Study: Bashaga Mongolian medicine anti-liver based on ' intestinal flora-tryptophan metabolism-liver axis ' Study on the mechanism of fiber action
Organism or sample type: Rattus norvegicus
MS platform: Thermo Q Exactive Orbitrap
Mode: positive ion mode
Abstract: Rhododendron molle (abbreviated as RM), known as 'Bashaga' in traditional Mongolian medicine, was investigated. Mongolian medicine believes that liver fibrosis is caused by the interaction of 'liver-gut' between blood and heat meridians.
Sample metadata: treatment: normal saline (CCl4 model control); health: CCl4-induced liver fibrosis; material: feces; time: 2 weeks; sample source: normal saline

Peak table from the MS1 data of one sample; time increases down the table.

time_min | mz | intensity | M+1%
10.48 | 781.5287 | 2.7e5 | -
10.52 | 282.2793 | 1.9e6 | -
10.52 | 179.9857 | 1.6e6 | -
10.52 | 153.0111 | 1.4e6 | -
10.52 | 128.9510 | 1.3e6 | -
10.52 | 111.9848 | 9.4e5 | -
10.52 | 455.3145 | 7.2e5 | -
10.52 | 155.9908 | 6.9e5 | -
10.52 | 130.9667 | 6.1e5 | -
10.52 | 735.5021 | 5.6e5 | -
10.52 | 914.6408 | 5.5e5 | -
10.52 | 180.9899 | 5.2e5 | -
10.52 | 167.9821 | 4.7e5 | -
10.52 | 734.5052 | 4.4e5 | -
10.52 | 203.0217 | 4.3e5 | -
10.52 | 171.9931 | 4.2e5 | -
10.52 | 513.3391 | 3.8e5 | -
10.52 | 501.3579 | 3.8e5 | -
10.52 | 142.9913 | 3.6e5 | -
10.52 | 151.0755 | 3.1e5 | -
10.52 | 155.9875 | 2.8e5 | -
10.52 | 111.0670 | 2.7e5 | -
10.52 | 485.3245 | 2.3e5 | -
10.52 | 805.4842 | 2.3e5 | -
10.52 | 170.9853 | 2.2e5 | -
10.52 | 663.4811 | 2.2e5 | -
10.52 | 430.3765 | 2.1e5 | -
10.52 | 211.0040 | 2.0e5 | -
10.52 | 184.8892 | 1.4e5 | -
10.55 | 556.5303 | 1.8e6 | 44
10.55 | 543.3982 | 1.7e6 | 64
10.55 | 417.3685 | 1.7e6 | 14
10.55 | 338.2690 | 1.7e6 | -
10.55 | 263.2371 | 1.6e6 | -
10.55 | 578.5121 | 1.2e6 | 39
10.55 | 226.0122 | 1.1e6 | -
10.55 | 122.0968 | 1.1e6 | -
10.55 | 313.2737 | 1.1e6 | -
10.55 | 545.8750 | 9.5e5 | -
10.55 | 281.2477 | 9.1e5 | -
10.55 | 633.4700 | 8.5e5 | -
10.55 | 631.4550 | 8.4e5 | -
10.55 | 870.6150 | 7.5e5 | -
10.55 | 661.4651 | 6.9e5 | 37
10.55 | 371.2406 | 6.8e5 | -
10.55 | 398.2418 | 6.4e5 | -
10.55 | 224.0117 | 5.7e5 | -
10.55 | 465.1652 | 5.3e5 | -
10.55 | 471.3443 | 4.7e5 | -
10.55 | 445.2774 | 4.6e5 | -
10.55 | 573.4511 | 4.6e5 | 41
10.55 | 182.0224 | 4.1e5 | -
10.55 | 228.2325 | 3.9e5 | -
10.55 | 180.0221 | 3.7e5 | -
10.55 | 172.9565 | 3.5e5 | -
10.55 | 896.6308 | 3.1e5 | -
10.55 | 641.4379 | 2.9e5 | -
10.55 | 940.6565 | 2.9e5 | -
10.55 | 435.4443 | 2.7e5 | -
10.55 | 295.2271 | 2.6e5 | -
10.55 | 949.5629 | 2.6e5 | -
10.55 | 715.3313 | 2.4e5 | -
10.55 | 216.2326 | 1.7e5 | -
10.55 | 121.0651 | 1.7e5 | -
10.59 | 613.4444 | 9.4e5 | 63
10.59 | 523.8627 | 9.4e5 | -
10.59 | 479.3133 | 8.0e5 | 30
10.59 | 826.5890 | 6.5e5 | -
10.59 | 629.4387 | 6.0e5 | 45
10.59 | 852.6037 | 3.8e5 | -
10.59 | 406.3293 | 3.7e5 | -
10.59 | 545.3828 | 3.5e5 | -
10.59 | 360.2277 | 3.3e5 | -
10.59 | 143.9590 | 3.2e5 | -
10.59 | 627.4948 | 2.8e5 | -
10.59 | 490.8118 | 2.6e5 | -
10.59 | 473.3088 | 2.2e5 | -
10.59 | 330.3003 | 2.0e5 | -
10.59 | 663.2821 | 1.6e5 | -
10.62 | 497.3604 | 2.0e6 | 43
10.62 | 501.8495 | 1.8e6 | 42
10.62 | 200.2277 | 1.7e6 | -
10.62 | 459.3472 | 1.5e6 | -
10.62 | 378.1939 | 1.4e6 | -
10.62 | 438.3459 | 1.3e6 | -
10.62 | 504.3066 | 1.1e6 | 68
10.62 | 376.1936 | 9.8e5 | -
10.62 | 413.3417 | 7.0e5 | -
10.62 | 469.3437 | 6.2e5 | -
10.62 | 380.1892 | 4.4e5 | -
10.62 | 461.2880 | 3.8e5 | -
10.62 | 717.3953 | 3.2e5 | -
10.62 | 659.4490 | 2.8e5 | -
10.62 | 387.1992 | 2.1e5 | -
10.66 | 936.6836 | 1.3e6 | -
10.66 | 615.4598 | 1.2e6 | 42
10.66 | 140.9958 | 1.1e6 | -
10.66 | 738.5355 | 6.5e5 | -
10.66 | 479.3492 | 5.7e5 | -
10.66 | 611.4287 | 4.7e5 | -
